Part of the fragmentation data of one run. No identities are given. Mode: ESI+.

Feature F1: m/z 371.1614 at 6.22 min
# m/z (Th)	I(rel)
144.931	2727
190.945	2122
268.213	1591
268.236	2197
268.268	1515
325.157	2197
345.200	1515
369.159	3408
369.328	1895
371.162	10000

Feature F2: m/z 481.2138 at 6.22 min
# m/z (Th)	I(rel)
142.099	2778
163.022	2063
224.132	2856
313.206	2460
325.020	2301
375.243	2698
420.280	2301
457.689	2620
479.119	2222
481.217	10000

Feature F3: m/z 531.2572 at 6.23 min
# m/z (Th)	I(rel)
155.118	360
239.085	630
300.212	373
312.966	386
319.237	425
411.309	1030
451.292	502
451.358	373
452.346	399
531.255	10000

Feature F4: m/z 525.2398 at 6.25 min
# m/z (Th)	I(rel)
189.052	1700
269.176	2937
269.202	1649
289.692	1804
313.216	1598
376.250	1443
445.288	1855
507.999	1443
514.424	1443
525.238	10000

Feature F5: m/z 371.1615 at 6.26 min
# m/z (Th)	I(rel)
172.942	1936
177.091	1613
205.003	2661
313.908	2178
314.851	2017
329.180	2017
329.209	1854
358.211	1936
369.161	2983
371.162	10000

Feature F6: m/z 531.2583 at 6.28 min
# m/z (Th)	I(rel)
177.113	836
229.929	836
241.108	807
243.165	780
265.106	864
319.191	1003
350.970	752
427.268	752
427.347	919
531.255	10000

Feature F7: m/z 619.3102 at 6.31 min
# m/z (Th)	I(rel)
189.994	418
265.106	355
414.335	366
495.332	345
499.359	1829
500.369	470
515.349	522
531.002	345
541.456	397
619.310	10000

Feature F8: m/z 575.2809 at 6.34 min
# m/z (Th)	I(rel)
257.143	990
257.259	990
322.862	1296
409.256	990
410.865	1092
435.275	1024
455.337	1331
458.341	1024
487.220	1058
575.285	10000

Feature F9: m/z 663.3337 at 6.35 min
# m/z (Th)	I(rel)
199.096	314
239.089	350
283.114	296
335.129	368
339.159	296
371.154	449
543.391	1222
544.388	485
655.213	323
663.336	10000

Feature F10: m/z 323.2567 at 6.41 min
# m/z (Th)	I(rel)
166.128	2622
217.988	1885
235.109	1803
259.171	1558
265.259	1885
284.167	1639
287.165	2542
306.762	492
323.255	10000

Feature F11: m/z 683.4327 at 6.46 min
# m/z (Th)	I(rel)
215.142	1658
364.118	1917
385.178	2280
389.175	1658
512.317	1761
560.004	2020
605.428	2849
631.052	1606
681.379	1606
683.432	10000

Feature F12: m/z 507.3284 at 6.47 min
# m/z (Th)	I(rel)
162.968	284
266.848	347
381.174	274
421.230	379
429.308	379
435.239	347
453.022	305
498.506	358
505.328	400
507.331	10000

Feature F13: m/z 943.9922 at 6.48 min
# m/z (Th)	I(rel)
287.206	1748
366.211	1748
371.163	1678
379.213	1958
386.179	1748
639.873	1609
760.448	1748
839.296	1818
920.096	1888
943.987	10000

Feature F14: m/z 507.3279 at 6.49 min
# m/z (Th)	I(rel)
85.100	723
89.058	795
133.090	1012
190.115	1012
239.154	867
295.219	771
424.995	771
490.985	674
499.000	892
507.329	10000

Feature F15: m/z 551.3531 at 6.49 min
# m/z (Th)	I(rel)
245.097	1055
320.854	1172
398.871	1289
419.185	1211
420.156	1055
473.343	1484
481.071	1133
510.979	1680
539.497	1172
551.354	10000

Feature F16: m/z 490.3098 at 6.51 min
# m/z (Th)	I(rel)
89.059	1722
172.058	1611
271.261	2000
395.728	1777
401.150	1777
413.238	2167
415.406	2222
487.354	2056
488.369	3000
490.316	10000

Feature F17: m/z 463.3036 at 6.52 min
# m/z (Th)	I(rel)
85.102	2402
133.087	2179
161.130	1843
167.061	1732
177.110	1843
273.233	1899
333.101	1899
373.719	2067
443.271	2235
463.302	10000

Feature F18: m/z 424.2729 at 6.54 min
# m/z (Th)	I(rel)
89.057	2419
112.121	2339
324.332	2258
329.191	2178
345.241	2742
405.166	2661
409.187	2339
421.765	6694
422.282	2419
424.271	10000

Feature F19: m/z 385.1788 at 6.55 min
# m/z (Th)	I(rel)
176.973	1195
185.031	1116
207.022	1155
251.070	996
258.989	1355
324.328	996
352.161	996
367.249	1036
383.189	1674
385.179	10000

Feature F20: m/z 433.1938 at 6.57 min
# m/z (Th)	I(rel)
133.076	2983
172.958	2720
289.041	2896
337.067	3157
355.282	6841
379.169	3684
380.167	3333
397.163	5791
431.324	3772
433.193	10000

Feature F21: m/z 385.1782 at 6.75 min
# m/z (Th)	I(rel)
160.935	1105
228.774	553
262.093	854
285.356	553
365.164	653
366.230	2010
374.223	1759
383.186	6685
383.241	1909
385.179	10000

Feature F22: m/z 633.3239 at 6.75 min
# m/z (Th)	I(rel)
159.066	1040
233.083	1040
237.083	1006
309.181	1040
506.945	1006
514.385	1544
529.374	1074
555.771	1006
631.433	1677
633.327	10000

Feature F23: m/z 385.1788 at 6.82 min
# m/z (Th)	I(rel)
89.060	2000
107.071	3923
108.076	1846
187.003	2076
187.024	2230
188.025	2615
247.131	2539
383.182	4460
383.229	2384
385.177	10000

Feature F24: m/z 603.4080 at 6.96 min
# m/z (Th)	I(rel)
271.162	1327
307.222	1279
315.215	1707
385.170	1232
387.264	1279
428.286	1090
508.862	1042
567.660	1042
595.246	1090
603.409	10000

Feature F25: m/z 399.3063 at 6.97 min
# m/z (Th)	I(rel)
109.101	2561
135.083	3040
235.097	1680
311.285	1840
312.847	2321
319.276	1520
342.725	1440
383.173	3279
397.196	2639
399.308	10000

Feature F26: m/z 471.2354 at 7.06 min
# m/z (Th)	I(rel)
89.058	1542
142.938	1190
195.125	1234
251.196	1234
252.856	1234
275.201	1190
391.309	1322
391.344	3259
392.344	1807
471.236	10000

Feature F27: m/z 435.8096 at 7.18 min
# m/z (Th)	I(rel)
89.059	5904
111.116	4570
133.085	7713
177.112	5810
217.104	4570
329.188	4763
329.690	6092
421.255	4857
427.299	10000
427.788	5045

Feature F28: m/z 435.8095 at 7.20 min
# m/z (Th)	I(rel)
85.094	5086
89.060	7895
107.070	4737
133.086	5966
177.111	10000
188.105	7192
200.154	5440
253.186	4737
321.129	5966
329.184	4737

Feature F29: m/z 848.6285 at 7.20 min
# m/z (Th)	I(rel)
90.063	2075
133.067	2515
133.086	2578
177.094	2390
177.114	3145
675.960	1887
678.472	2201
807.993	3208
824.091	1949
848.631	10000

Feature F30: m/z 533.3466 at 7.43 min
# m/z (Th)	I(rel)
177.115	612
188.107	659
276.150	521
277.054	536
456.199	536
495.682	505
522.358	720
522.889	536
531.376	659
533.347	10000

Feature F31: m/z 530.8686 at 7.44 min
# m/z (Th)	I(rel)
115.114	7271
133.088	6592
133.166	7271
137.125	7500
299.884	7500
456.275	8862
522.355	10000
523.311	6362
529.275	8862
530.872	8184

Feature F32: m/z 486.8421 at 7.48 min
# m/z (Th)	I(rel)
89.068	6999
122.064	6164
157.143	5831
177.112	8832
215.125	4667
215.169	4499
289.163	4832
374.227	4832
478.343	10000
485.241	7163

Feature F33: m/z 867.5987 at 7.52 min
# m/z (Th)	I(rel)
192.138	441
242.275	456
485.730	806
567.304	395
779.525	410
780.551	684
787.019	577
825.422	395
863.659	471
867.602	10000

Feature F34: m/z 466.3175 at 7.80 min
# m/z (Th)	I(rel)
115.113	932
116.119	245
117.091	231
173.155	826
177.100	225
273.169	264
369.263	231
389.252	331
463.316	238
466.321	10000

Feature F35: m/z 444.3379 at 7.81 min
# m/z (Th)	I(rel)
115.111	3188
117.090	10000
166.128	2585
173.152	2413
175.136	6377
233.179	2413
269.192	2413
362.335	2673
442.325	2500
442.356	2500

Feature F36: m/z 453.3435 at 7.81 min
# m/z (Th)	I(rel)
81.035	4541
115.111	10000
117.094	8213
173.156	2891
231.192	2111
233.176	2661
249.206	3120
311.225	2385
369.261	2522
371.244	2568

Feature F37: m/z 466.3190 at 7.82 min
# m/z (Th)	I(rel)
81.031	774
101.098	286
115.093	311
115.110	496
173.155	1010
177.116	336
231.193	353
232.198	353
464.278	454
466.320	10000

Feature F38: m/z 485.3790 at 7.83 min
# m/z (Th)	I(rel)
200.168	890
357.066	463
405.352	1068
406.356	712
436.881	569
459.562	534
483.355	427
483.390	641
483.443	854
485.382	10000

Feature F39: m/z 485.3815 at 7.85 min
# m/z (Th)	I(rel)
195.120	685
196.118	506
211.093	565
216.923	536
244.154	685
391.347	476
445.304	625
445.372	476
465.378	655
485.381	10000

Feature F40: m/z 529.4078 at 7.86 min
# m/z (Th)	I(rel)
129.057	1804
233.169	3660
303.007	1700
378.152	1598
405.189	1392
449.386	1340
449.407	1959
457.328	1340
489.289	1649
529.405	10000

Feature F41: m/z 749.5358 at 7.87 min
# m/z (Th)	I(rel)
90.978	1276
101.072	973
371.168	1241
407.297	1006
437.277	906
496.780	1141
630.466	906
683.249	973
747.409	1309
749.539	10000

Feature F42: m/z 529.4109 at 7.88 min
# m/z (Th)	I(rel)
175.107	1914
229.166	1675
233.172	1292
286.165	1483
294.909	1722
343.320	1292
407.224	1483
449.411	1339
451.385	1196
529.408	10000

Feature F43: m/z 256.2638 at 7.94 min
# m/z (Th)	I(rel)
109.101	1265
193.197	1552
210.855	977
211.139	1552
216.099	1322
233.902	1379
235.913	1437
237.117	1322
254.114	1035
256.260	10000

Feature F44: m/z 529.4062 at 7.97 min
# m/z (Th)	I(rel)
107.076	453
190.906	512
242.855	409
287.014	366
342.780	439
363.993	482
495.338	1199
495.488	380
496.326	585
529.406	10000

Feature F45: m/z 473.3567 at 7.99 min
# m/z (Th)	I(rel)
101.095	1013
115.112	2881
116.078	918
117.091	10000
173.147	1487
173.153	1646
174.148	1044
175.132	3892
233.173	2310
234.176	1425

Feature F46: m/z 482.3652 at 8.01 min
# m/z (Th)	I(rel)
81.030	2925
115.112	8013
116.115	1841
117.092	8340
173.154	10000
174.152	2094
175.133	4368
215.122	1841
231.193	4187
233.176	4983

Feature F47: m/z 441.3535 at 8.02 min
# m/z (Th)	I(rel)
97.062	1209
278.326	790
294.317	1395
360.824	790
401.781	1209
437.284	930
438.476	837
439.373	605
439.512	2140
441.356	10000

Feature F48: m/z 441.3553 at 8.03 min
# m/z (Th)	I(rel)
117.095	819
162.915	1501
183.858	956
184.888	853
231.215	1331
249.149	956
270.868	819
425.464	1229
439.510	1399
441.355	10000

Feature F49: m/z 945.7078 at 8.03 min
# m/z (Th)	I(rel)
101.096	3772
115.112	9209
117.092	7456
173.155	10000
231.199	9648
233.175	4912
249.211	5000
289.239	8945
326.358	3772
943.996	4036

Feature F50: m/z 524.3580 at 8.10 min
# m/z (Th)	I(rel)
89.059	1958
115.110	1693
173.153	2856
214.158	2117
235.156	1799
298.366	1746
327.204	2117
358.901	1799
522.596	7935
524.360	10000

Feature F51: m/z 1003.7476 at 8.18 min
# m/z (Th)	I(rel)
101.097	1781
115.112	5879
173.153	10000
174.158	1781
175.131	2341
191.165	2671
231.195	5649
249.205	1705
289.235	2189
291.213	2544

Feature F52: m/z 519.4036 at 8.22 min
# m/z (Th)	I(rel)
81.030	2263
115.113	10000
117.091	7007
173.151	6494
185.136	2883
231.194	3467
311.224	1862
371.236	1970
387.234	1752
388.288	1970

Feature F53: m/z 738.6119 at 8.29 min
# m/z (Th)	I(rel)
145.121	10000
181.124	3181
245.232	2910
282.826	2817
289.234	5635
333.290	3181
362.305	3364
423.260	2727
505.416	2546
738.608	4092

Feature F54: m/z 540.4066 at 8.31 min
# m/z (Th)	I(rel)
81.032	2262
115.112	7568
117.092	5391
118.094	1509
173.155	10000
175.134	4456
231.197	2515
233.176	3450
311.221	1396
429.282	2262

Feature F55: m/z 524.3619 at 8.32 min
# m/z (Th)	I(rel)
81.035	2561
197.229	2480
214.157	2240
280.233	2321
417.361	2720
522.511	2240
522.543	2480
522.598	10000
522.852	2480
524.363	7842

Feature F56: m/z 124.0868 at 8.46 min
# m/z (Th)	I(rel)
123.094	916
124.030	1145
124.086	10000

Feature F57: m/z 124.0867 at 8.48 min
# m/z (Th)	I(rel)
123.065	1729
123.089	1049
124.019	1420
124.040	2222
124.087	10000

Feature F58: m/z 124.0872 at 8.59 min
# m/z (Th)	I(rel)
123.089	1316
124.039	1096
124.086	10000
124.115	702

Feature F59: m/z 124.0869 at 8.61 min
# m/z (Th)	I(rel)
83.062	779
124.087	10000

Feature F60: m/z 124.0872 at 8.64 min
# m/z (Th)	I(rel)
123.095	1505
123.120	1554
124.035	1359
124.087	10000

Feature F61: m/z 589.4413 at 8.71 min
# m/z (Th)	I(rel)
115.078	2117
115.113	4915
117.091	9395
173.152	10000
175.133	6958
231.195	1720
233.175	4783
291.217	1512
292.219	1267
309.230	1172

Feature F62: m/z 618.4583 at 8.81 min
# m/z (Th)	I(rel)
115.074	3450
115.114	9932
117.091	10000
173.153	5000
175.134	7744
177.152	2253
195.153	3240
231.196	3591
233.170	4297
325.868	2394

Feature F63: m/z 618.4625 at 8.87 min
# m/z (Th)	I(rel)
115.111	5801
116.113	1686
117.091	7891
173.152	5044
175.134	10000
176.138	1198
233.176	2598
291.216	1231
292.217	1400
483.348	1147

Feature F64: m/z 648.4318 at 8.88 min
# m/z (Th)	I(rel)
90.974	2554
115.111	4326
117.091	3901
231.193	3403
233.181	3901
307.114	5601
483.227	2625
646.437	3474
646.928	2554
648.428	10000

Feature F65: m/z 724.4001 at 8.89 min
# m/z (Th)	I(rel)
466.404	407
639.735	429
640.442	9175
640.944	10000
641.399	650
641.449	3601
641.946	1311
642.452	518
720.988	429
721.512	441

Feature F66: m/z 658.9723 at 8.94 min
# m/z (Th)	I(rel)
81.030	2515
99.067	3352
115.112	5532
117.090	9331
173.154	10000
175.139	2571
231.197	3018
233.176	5811
445.314	2458
561.392	3018

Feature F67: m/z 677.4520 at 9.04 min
# m/z (Th)	I(rel)
116.110	1445
173.153	2109
175.138	1406
189.006	1562
249.067	1523
309.229	1641
481.229	2148
639.455	1406
675.945	1445
677.454	10000

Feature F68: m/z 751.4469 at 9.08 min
# m/z (Th)	I(rel)
669.466	10000
669.967	8613
670.466	2966
670.967	1221
671.470	464
748.509	1025
749.016	431

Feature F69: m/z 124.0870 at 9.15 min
# m/z (Th)	I(rel)
123.072	1062
123.091	1318
123.140	1208
124.033	1025
124.086	10000
124.110	1062

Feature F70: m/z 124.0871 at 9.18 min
# m/z (Th)	I(rel)
107.062	2072
124.088	10000

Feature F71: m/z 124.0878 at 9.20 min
# m/z (Th)	I(rel)
123.069	1656
123.088	5337
124.086	10000

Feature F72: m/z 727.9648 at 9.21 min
# m/z (Th)	I(rel)
231.193	798
555.409	845
698.486	10000
698.987	7910
699.489	4460
699.547	775
725.496	869
725.830	1221
726.147	775
727.971	1714

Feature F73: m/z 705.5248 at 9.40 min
# m/z (Th)	I(rel)
115.112	9502
117.071	1720
117.092	10000
173.154	4434
174.159	1628
175.133	8550
191.163	1720
231.198	3755
233.177	4614
291.227	2081

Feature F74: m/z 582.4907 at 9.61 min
# m/z (Th)	I(rel)
95.085	2400
132.068	2534
164.921	2534
334.277	4866
335.277	2666
364.279	2200
576.507	2134
580.458	2134
580.521	2333
582.489	10000

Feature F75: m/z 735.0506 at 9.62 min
# m/z (Th)	I(rel)
115.075	4258
115.111	3445
117.095	2230
173.121	2297
173.155	10000
175.144	5542
233.171	3647
281.257	2028
699.502	2433
719.504	6079

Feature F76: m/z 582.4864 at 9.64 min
# m/z (Th)	I(rel)
81.074	1322
91.054	1528
95.083	1364
104.071	1653
184.130	1653
188.042	1364
244.161	1322
334.275	5576
434.781	1488
582.491	10000

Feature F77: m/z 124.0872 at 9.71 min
# m/z (Th)	I(rel)
124.041	1161
124.088	10000
124.241	606

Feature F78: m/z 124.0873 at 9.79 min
# m/z (Th)	I(rel)
123.093	1603
124.028	994
124.087	10000

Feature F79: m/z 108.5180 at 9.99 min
# m/z (Th)	I(rel)
86.936	5161
89.009	4678
89.964	5161
97.013	4194
98.013	10000
98.964	4678
100.015	5322
100.031	4355
106.016	4033
107.012	7095

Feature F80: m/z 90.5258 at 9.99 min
# m/z (Th)	I(rel)
78.946	6279
79.018	6045
79.142	4883
79.259	3721
80.152	4651
88.022	10000
88.379	3489

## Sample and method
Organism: Homo sapiens
Instrument: maXis
Preparation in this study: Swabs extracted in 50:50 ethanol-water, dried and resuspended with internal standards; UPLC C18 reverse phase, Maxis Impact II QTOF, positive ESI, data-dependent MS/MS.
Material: skin swab, armpit
Method: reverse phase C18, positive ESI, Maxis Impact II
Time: Week 7
Clinical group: healthy
Title: Lululemon clothes study
Accession: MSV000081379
